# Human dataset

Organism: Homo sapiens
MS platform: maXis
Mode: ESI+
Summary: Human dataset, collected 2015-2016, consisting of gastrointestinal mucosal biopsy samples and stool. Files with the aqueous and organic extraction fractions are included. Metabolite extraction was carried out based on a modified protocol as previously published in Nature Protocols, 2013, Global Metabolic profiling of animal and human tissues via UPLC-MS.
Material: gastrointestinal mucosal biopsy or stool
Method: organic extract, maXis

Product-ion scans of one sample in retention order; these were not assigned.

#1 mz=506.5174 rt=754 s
95.0894 <0.019>, 101.0615 <0.017>, 109.1071 <0.018>, 113.9923 <0.019>, 121.1074 <0.036>, 123.1268 <0.020>, 236.2505 <0.031>, 238.2641 <0.104>, 239.2680 <0.021>, 250.2650 <1.000>, 251.2683 <0.125>, 252.2800 <0.033>, 256.2721 <0.024>, 264.2808 <0.057>, 268.2753 <0.138>, 269.2809 <0.020>, 282.2948 <0.020>, 506.5150 <0.048>

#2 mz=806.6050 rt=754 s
125.0047 <0.019>, 146.9883 <0.154>, 184.0821 <1.000>, 185.0856 <0.060>, 369.3448 <0.010>, 601.5462 <0.046>, 602.5516 <0.031>, 605.5771 <0.011>, 623.5295 <0.112>, 624.5350 <0.041>, 625.5363 <0.017>, 747.5273 <0.093>, 748.5341 <0.038>, 749.5378 <0.020>, 806.6042 <0.102>

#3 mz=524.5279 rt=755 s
135.1232 <0.010>, 236.2488 <0.016>, 238.2642 <0.135>, 239.2669 <0.021>, 250.2653 <1.000>, 251.2684 <0.199>, 252.2724 <0.022>, 256.2744 <0.028>, 264.2819 <0.079>, 265.2840 <0.018>, 268.2766 <0.146>, 269.2803 <0.029>, 476.5044 <0.013>, 506.5178 <0.020>

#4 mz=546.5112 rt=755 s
133.0930 <0.054>, 147.0169 <0.059>, 163.1897 <0.093>, 184.0892 <0.102>, 213.0927 <0.064>, 227.2187 <0.063>, 262.2682 <0.059>, 271.1794 <0.067>, 307.1339 <0.062>, 417.3610 <0.059>, 424.3546 <0.076>, 478.3550 <0.059>, 525.6469 <0.074>, 532.5465 <0.057>, 539.7313 <0.071>, 543.3440 <0.076>, 544.5169 <0.055>, 546.5093 <1.000>

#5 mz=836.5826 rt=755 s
119.0895 <0.082>, 129.0798 <0.042>, 155.0146 <0.058>, 184.0824 <1.000>, 185.0859 <0.114>, 326.3379 <0.046>, 341.3206 <0.043>, 342.3246 <0.042>, 354.3086 <0.045>, 385.2935 <0.048>, 395.0834 <0.053>, 398.2869 <0.051>, 577.5360 <0.063>, 590.4062 <0.044>, 651.5636 <0.517>, 652.5674 <0.284>, 653.5723 <0.102>, 834.6562 <0.063>

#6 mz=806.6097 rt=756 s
125.0058 <0.026>, 146.9887 <0.196>, 147.9902 <0.019>, 184.0833 <1.000>, 185.0859 <0.060>, 186.0886 <0.020>, 361.2968 <0.020>, 465.2546 <0.014>, 601.5545 <0.054>, 602.5499 <0.018>, 606.5777 <0.014>, 623.5342 <0.114>, 624.5365 <0.102>, 625.5418 <0.021>, 747.5331 <0.112>, 748.5383 <0.082>, 749.5439 <0.030>, 806.6088 <0.146>

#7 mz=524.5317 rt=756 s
109.1064 <0.015>, 121.1077 <0.020>, 135.1255 <0.019>, 222.2330 <0.014>, 236.2487 <0.054>, 238.2648 <0.168>, 239.2670 <0.030>, 250.2665 <1.000>, 251.2698 <0.232>, 252.2761 <0.027>, 256.2761 <0.025>, 264.2824 <0.068>, 265.2863 <0.018>, 268.2789 <0.179>, 269.2821 <0.012>, 282.2931 <0.012>, 488.5017 <0.012>, 506.5175 <0.013>

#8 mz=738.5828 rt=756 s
91.0627 <0.104>, 105.0760 <0.095>, 120.0958 <0.125>, 135.1244 <0.129>, 145.1102 <0.162>, 147.1266 <0.130>, 157.1082 <0.099>, 184.0828 <0.551>, 185.1425 <0.129>, 201.1766 <0.097>, 203.1921 <0.149>, 280.3126 <0.126>, 293.3025 <0.157>, 361.2921 <1.000>, 362.2953 <0.337>, 378.2932 <0.201>, 598.5596 <0.110>, 601.5475 <0.221>

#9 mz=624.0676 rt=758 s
269.9528 <0.013>, 289.9585 <0.013>, 311.9636 <0.013>, 331.9717 <0.028>, 351.9798 <0.019>, 353.9756 <0.016>, 393.9918 <0.052>, 395.9882 <0.013>, 413.9976 <0.027>, 415.9948 <0.021>, 456.0108 <0.020>, 476.0178 <0.043>, 478.0146 <0.050>, 540.0349 <0.166>, 541.0386 <0.016>, 558.0447 <0.055>, 622.0630 <1.000>, 624.0664 <0.025>

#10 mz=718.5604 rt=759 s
96.0921 <0.038>, 111.1181 <0.053>, 125.0033 <0.066>, 184.0784 <1.000>, 185.0816 <0.129>, 239.2426 <0.107>, 240.2481 <0.037>, 265.2594 <0.113>, 308.3014 <0.036>, 310.3195 <0.037>, 339.2986 <0.042>, 340.3241 <0.042>, 575.5205 <0.049>, 577.5328 <0.762>, 577.7497 <0.040>, 578.5368 <0.223>, 579.5416 <0.129>, 716.5881 <0.057>

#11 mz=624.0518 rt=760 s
269.9432 <0.013>, 289.9519 <0.021>, 291.9452 <0.013>, 331.9611 <0.027>, 351.9680 <0.014>, 373.9735 <0.015>, 393.9798 <0.028>, 413.9876 <0.029>, 415.9837 <0.026>, 455.9977 <0.033>, 457.9916 <0.013>, 476.0075 <0.036>, 478.0023 <0.069>, 540.0203 <0.127>, 541.0217 <0.022>, 558.0310 <0.041>, 622.0461 <1.000>, 624.0524 <0.030>

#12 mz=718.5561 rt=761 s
95.0864 <0.037>, 109.1029 <0.071>, 123.1192 <0.035>, 184.0780 <0.697>, 184.1058 <0.035>, 185.0832 <0.067>, 239.2438 <0.094>, 247.2448 <0.047>, 265.2596 <0.134>, 266.2610 <0.043>, 308.3020 <0.106>, 313.2814 <0.048>, 339.2980 <0.055>, 340.3008 <0.039>, 575.5162 <0.039>, 577.5313 <1.000>, 578.5355 <0.458>, 579.5387 <0.160>

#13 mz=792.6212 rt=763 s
109.1064 <0.019>, 125.0051 <0.030>, 146.9859 <0.029>, 184.0823 <1.000>, 185.0857 <0.106>, 186.0833 <0.020>, 339.3024 <0.018>, 352.3046 <0.019>, 605.5796 <0.114>, 606.5815 <0.065>, 607.5841 <0.023>, 651.5651 <0.054>, 652.5676 <0.017>, 653.5800 <0.037>, 731.5228 <0.018>, 789.6567 <0.023>, 790.6611 <0.018>, 792.6284 <0.035>

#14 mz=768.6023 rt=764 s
105.0742 <0.016>, 119.0913 <0.016>, 121.1070 <0.018>, 125.0056 <0.023>, 133.1057 <0.019>, 184.0827 <1.000>, 185.0849 <0.073>, 203.1904 <0.035>, 204.1938 <0.023>, 267.2805 <0.020>, 310.3247 <0.020>, 330.2962 <0.017>, 341.3220 <0.178>, 342.3269 <0.036>, 627.5652 <0.328>, 628.5685 <0.170>, 629.5711 <0.043>, 766.6158 <0.017>

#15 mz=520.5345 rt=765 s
111.1182 <0.050>, 184.0811 <0.061>, 231.8058 <0.065>, 250.2635 <0.044>, 252.2777 <0.105>, 253.2831 <0.055>, 264.2830 <1.000>, 264.3301 <0.067>, 265.2886 <0.087>, 266.2923 <0.049>, 271.1745 <0.044>, 282.2921 <0.254>, 291.1187 <0.045>, 357.3613 <0.052>, 502.5309 <0.054>, 503.5273 <0.048>, 517.3890 <0.056>, 518.5085 <0.050>

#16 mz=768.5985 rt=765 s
105.0746 <0.022>, 119.0919 <0.026>, 123.1234 <0.022>, 125.0067 <0.028>, 133.1088 <0.023>, 147.1249 <0.021>, 184.0836 <1.000>, 185.0858 <0.073>, 203.1908 <0.061>, 267.2815 <0.031>, 269.2412 <0.023>, 330.2982 <0.060>, 341.3232 <0.301>, 342.3264 <0.074>, 361.2918 <0.039>, 627.5686 <0.657>, 628.5728 <0.284>, 629.5737 <0.070>

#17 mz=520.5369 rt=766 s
97.0979 <0.052>, 124.1245 <0.041>, 163.1274 <0.040>, 168.1157 <0.045>, 174.1222 <0.039>, 184.0842 <0.070>, 252.2815 <0.164>, 253.2890 <0.066>, 256.2755 <0.068>, 264.2825 <1.000>, 265.2046 <0.048>, 265.2855 <0.175>, 266.2895 <0.064>, 267.0513 <0.044>, 282.2930 <0.262>, 283.2975 <0.075>, 383.2790 <0.044>, 502.5234 <0.046>

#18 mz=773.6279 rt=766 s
91.0572 <0.025>, 147.1240 <0.023>, 184.0836 <1.000>, 185.0850 <0.151>, 186.0887 <0.034>, 203.1892 <0.026>, 311.3307 <0.020>, 330.2697 <0.021>, 341.3237 <0.051>, 342.3292 <0.053>, 385.2935 <0.060>, 387.3077 <0.033>, 627.5687 <0.050>, 628.5751 <0.099>, 629.5778 <0.131>, 630.5759 <0.042>, 631.5866 <0.024>, 773.6273 <0.044>

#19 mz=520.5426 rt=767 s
95.0913 <0.014>, 211.2164 <0.015>, 252.2843 <0.107>, 253.2891 <0.032>, 256.2798 <0.016>, 264.2853 <1.000>, 265.2885 <0.184>, 266.2898 <0.016>, 282.2971 <0.127>, 283.3003 <0.043>, 520.5423 <0.018>

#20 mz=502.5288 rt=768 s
89.9158 <0.093>, 111.1217 <0.078>, 119.0904 <0.106>, 149.1089 <0.082>, 175.1270 <0.078>, 187.1621 <0.076>, 228.1219 <0.062>, 247.2537 <0.062>, 257.1530 <0.085>, 264.2849 <1.000>, 265.2868 <0.369>, 282.1802 <0.063>, 291.1286 <0.062>, 362.2977 <0.060>, 363.3010 <0.069>, 455.3102 <0.077>, 455.4544 <0.078>, 469.7338 <0.076>

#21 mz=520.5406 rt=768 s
236.2499 <0.010>, 252.2821 <0.110>, 253.2860 <0.033>, 256.2784 <0.013>, 264.2833 <1.000>, 265.2863 <0.181>, 266.2886 <0.022>, 282.2938 <0.119>, 283.2985 <0.034>, 502.5230 <0.014>, 520.5369 <0.016>

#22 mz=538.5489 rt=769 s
236.2497 <0.013>, 252.2826 <0.256>, 253.2853 <0.045>, 256.2770 <0.032>, 264.2856 <1.000>, 264.8150 <0.039>, 265.2867 <0.427>, 266.2892 <0.036>, 282.2950 <0.375>, 283.2976 <0.057>, 490.5240 <0.012>, 502.5245 <0.019>, 520.5367 <0.053>, 521.5397 <0.016>

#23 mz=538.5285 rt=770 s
236.2409 <0.023>, 252.2733 <0.230>, 253.2759 <0.037>, 256.2675 <0.034>, 264.2758 <1.000>, 264.8052 <0.035>, 265.2771 <0.388>, 266.2790 <0.031>, 282.2845 <0.362>, 283.2870 <0.064>, 490.5055 <0.011>, 502.5056 <0.021>, 520.5179 <0.047>, 521.5197 <0.017>

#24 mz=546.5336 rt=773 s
123.0811 <0.032>, 189.8417 <0.031>, 195.0728 <0.039>, 231.1870 <0.032>, 250.2552 <0.190>, 251.2551 <0.046>, 252.2749 <0.052>, 262.2575 <1.000>, 262.8496 <0.037>, 263.2610 <0.148>, 264.2721 <0.091>, 265.2829 <0.062>, 280.2703 <0.146>, 280.3251 <0.031>, 281.2683 <0.039>, 326.2191 <0.049>, 340.2271 <0.035>, 439.8815 <0.041>

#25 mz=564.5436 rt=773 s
250.2573 <0.096>, 251.2606 <0.015>, 252.2712 <0.014>, 262.2578 <1.000>, 263.2608 <0.185>, 264.2716 <0.118>, 265.2748 <0.020>, 280.2683 <0.170>, 281.2715 <0.027>, 282.2804 <0.018>, 284.3001 <0.022>, 528.5212 <0.018>, 546.5325 <0.040>, 547.5353 <0.016>

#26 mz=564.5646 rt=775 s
95.0892 <0.011>, 234.2328 <0.010>, 250.2661 <0.099>, 251.2698 <0.020>, 252.2815 <0.026>, 262.2670 <1.000>, 263.2704 <0.186>, 264.2823 <0.290>, 265.2849 <0.064>, 280.2788 <0.169>, 281.2812 <0.038>, 282.2933 <0.051>, 283.2969 <0.013>, 284.3102 <0.018>, 516.5388 <0.011>, 528.5419 <0.025>, 546.5537 <0.046>, 547.5533 <0.013>

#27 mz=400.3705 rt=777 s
100.0775 <0.104>, 102.1021 <0.098>, 184.0887 <0.149>, 193.1263 <0.095>, 231.1310 <0.068>, 246.0576 <0.092>, 264.2778 <0.089>, 265.2870 <0.145>, 276.1944 <0.090>, 284.2669 <0.130>, 292.1532 <0.077>, 306.1208 <0.071>, 309.3044 <0.073>, 335.3293 <0.071>, 351.9767 <0.115>, 384.3349 <0.073>, 398.3729 <0.089>, 400.3723 <1.000>

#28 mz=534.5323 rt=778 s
105.8702 <0.086>, 109.0642 <0.076>, 149.1408 <0.101>, 256.2663 <0.096>, 262.2573 <0.160>, 264.2725 <0.644>, 266.2877 <0.179>, 278.2894 <1.000>, 279.2325 <0.115>, 279.2940 <0.256>, 279.9012 <0.077>, 280.2688 <0.489>, 282.2862 <0.110>, 296.2993 <0.173>, 298.2836 <0.071>, 518.4900 <0.101>, 519.5004 <0.075>, 522.5338 <0.094>

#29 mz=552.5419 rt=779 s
109.1078 <0.013>, 256.2666 <0.017>, 261.2567 <0.014>, 264.2719 <0.056>, 265.2764 <0.030>, 266.2879 <0.127>, 267.2918 <0.039>, 268.2964 <0.013>, 278.2887 <1.000>, 279.2914 <0.281>, 280.2957 <0.025>, 282.2841 <0.024>, 283.2856 <0.010>, 296.2993 <0.177>, 297.3026 <0.058>, 516.5206 <0.019>, 534.5310 <0.038>

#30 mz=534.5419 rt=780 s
142.1650 <0.061>, 195.1231 <0.060>, 252.2799 <0.179>, 262.0294 <0.069>, 262.2627 <0.124>, 264.2774 <0.483>, 266.2936 <0.151>, 278.2937 <1.000>, 279.2953 <0.196>, 280.2721 <0.319>, 281.2953 <0.065>, 282.2883 <0.205>, 284.3013 <0.076>, 296.2402 <0.064>, 296.3046 <0.124>, 297.3003 <0.089>, 445.7235 <0.065>, 531.4153 <0.073>
